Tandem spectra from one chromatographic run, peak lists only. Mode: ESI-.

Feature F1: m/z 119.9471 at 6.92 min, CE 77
61.9885: 100

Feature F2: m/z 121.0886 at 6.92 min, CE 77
121.0299: 1
121.0583: 1
121.0653: 1
121.0887: 100

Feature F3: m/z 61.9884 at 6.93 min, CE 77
45.9935: 8
61.9885: 100

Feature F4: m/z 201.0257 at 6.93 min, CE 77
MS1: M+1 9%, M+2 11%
59.0139: 100
61.9886: 5
157.0365: 9
198.8004: 4
201.0248: 6

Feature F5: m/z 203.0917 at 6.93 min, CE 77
59.0140: 22
121.0887: 100
122.1246: 5
183.8958: 5
185.1532: 5

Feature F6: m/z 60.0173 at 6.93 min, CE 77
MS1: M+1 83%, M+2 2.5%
60.0173: 100

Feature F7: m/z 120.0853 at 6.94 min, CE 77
60.0659: 3
61.9884: 41
120.0854: 100

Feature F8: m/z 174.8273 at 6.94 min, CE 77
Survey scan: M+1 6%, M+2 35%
49.0571: 10
68.0598: 9
107.0279: 11
161.7984: 9
165.9630: 9
174.8286: 100

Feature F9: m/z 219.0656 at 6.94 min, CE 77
52.7904: 15
72.5262: 13
73.8144: 15
76.3752: 12
88.4038: 15
95.5220: 15
121.0887: 100
144.1597: 13

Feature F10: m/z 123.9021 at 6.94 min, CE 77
47.4802: 12
50.8395: 12
70.6557: 12
121.9461: 12
123.9023: 100

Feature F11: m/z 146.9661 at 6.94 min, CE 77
45.9935: 3
61.9885: 100

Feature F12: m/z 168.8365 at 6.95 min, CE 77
45.9299: 5
74.8840: 5
89.0659: 5
129.1581: 5
168.8366: 100

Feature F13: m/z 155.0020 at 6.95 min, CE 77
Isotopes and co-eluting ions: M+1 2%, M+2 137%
53.0497: 90
147.8904: 100

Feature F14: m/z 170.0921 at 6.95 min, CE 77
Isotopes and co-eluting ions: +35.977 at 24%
72.0093: 39
88.8723: 21
153.0659: 100
170.0921: 36

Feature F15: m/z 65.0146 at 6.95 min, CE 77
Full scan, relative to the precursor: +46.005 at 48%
56.9599: 6
65.0147: 100

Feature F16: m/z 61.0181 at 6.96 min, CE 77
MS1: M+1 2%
61.0181: 100

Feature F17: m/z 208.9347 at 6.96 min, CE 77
46.8259: 100
59.0850: 99
75.9074: 94

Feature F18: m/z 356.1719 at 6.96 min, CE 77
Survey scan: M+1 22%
61.9887: 96
66.5008: 99
69.4252: 86
99.3397: 100

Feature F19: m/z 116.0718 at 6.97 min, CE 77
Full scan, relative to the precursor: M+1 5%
116.0262: 1
116.0441: 1
116.0495: 1
116.0719: 100
116.1064: 1

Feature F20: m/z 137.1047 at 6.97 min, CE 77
49.0227: 2
99.9263: 8
137.1048: 100

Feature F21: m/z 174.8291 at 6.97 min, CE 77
56.3614: 11
97.9786: 10
148.1675: 10
174.8287: 100

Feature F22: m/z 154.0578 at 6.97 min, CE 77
47.4013: 6
47.9995: 100
52.7054: 6
60.1699: 6
63.8964: 6
73.1568: 6
119.6185: 6

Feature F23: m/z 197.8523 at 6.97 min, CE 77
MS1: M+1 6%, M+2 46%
61.9884: 100
67.0693: 9
70.9510: 8
109.0572: 10
116.0718: 26

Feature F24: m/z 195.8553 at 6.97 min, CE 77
46.8478: 11
61.9884: 100
66.9173: 12
68.5455: 10
82.4535: 12
98.7108: 14
126.3826: 12

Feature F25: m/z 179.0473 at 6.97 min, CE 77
121.0888: 100

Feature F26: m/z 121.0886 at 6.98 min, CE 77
121.0593: 1
121.0653: 1
121.0887: 100
121.1119: 1

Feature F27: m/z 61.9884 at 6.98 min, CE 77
45.9935: 8
61.9885: 100

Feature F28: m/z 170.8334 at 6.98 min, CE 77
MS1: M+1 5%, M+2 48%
95.0340: 3
105.0722: 3
127.0769: 13
131.9170: 3
170.8335: 100

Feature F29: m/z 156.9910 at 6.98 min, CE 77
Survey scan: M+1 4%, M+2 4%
47.9207: 10
48.1926: 8
52.3618: 9
59.0139: 100
60.1970: 9
93.0453: 10
94.2440: 11
95.8318: 9

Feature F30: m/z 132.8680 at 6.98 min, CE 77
47.7495: 3
58.2241: 2
100.3934: 3
102.0443: 3
132.8681: 100

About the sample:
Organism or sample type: Escherichia coli
Instrument: Thermo Orbitrap Exploris 240
This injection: strain: clinical isolate; dose: 4x MIC; material: bacterial cell pellet; time: 4 h
Dataset: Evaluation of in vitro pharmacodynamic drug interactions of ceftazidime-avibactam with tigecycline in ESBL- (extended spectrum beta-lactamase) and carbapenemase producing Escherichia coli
